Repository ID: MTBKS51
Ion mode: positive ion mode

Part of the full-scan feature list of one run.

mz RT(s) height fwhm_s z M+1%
532.477 1028 1.1e2 4 - -
659.521 1028 9.9e1 4 - -
437.378 1028 9.6e1 22 - -
610.621 1028 9.2e1 4 - -
425.373 1028 8.5e1 12 - -
408.356 1028 8.3e1 9 - -
381.325 1028 7.2e1 17 - -
514.429 1028 7.1e1 6 - -
460.374 1028 6.7e1 14 - -
567.456 1028 6.4e1 6 - -
352.308 1028 5.3e1 9 - -
619.438 1028 4.9e1 3 - -
720.578 1028 3.4e1 7 - -
587.489 1028 1.2e2 5 - -
543.452 1028 1.2e2 17 - -
699.593 1028 1.1e2 8 - -
644.611 1028 9.5e1 11 - -
541.449 1028 9.4e1 7 - -
540.441 1028 8.9e1 14 - -
746.566 1028 8.0e1 5 - -
652.669 1028 7.8e1 7 - -
747.572 1028 7.5e1 17 - -
661.510 1028 7.2e1 6 - -
710.603 1028 5.5e1 4 - -
934.727 1028 3.3e1 4 - -
662.640 1029 1.2e2 9 - -
543.443 1029 1.1e2 8 - -
379.302 1029 1.1e2 7 - -
463.395 1029 1.1e2 13 - -
502.420 1029 8.0e1 3 - -
717.562 1029 6.8e1 6 - -
727.602 1029 6.7e1 5 - -
692.684 1029 6.4e1 4 - -
457.353 1029 5.5e1 9 - -
612.192 1029 5.1e1 5 - -
679.458 1029 5.1e1 3 - -
664.650 1029 1.2e2 5 - -
451.395 1029 1.2e2 28 - -
589.528 1029 9.9e1 5 - -
595.499 1029 9.6e1 7 - -
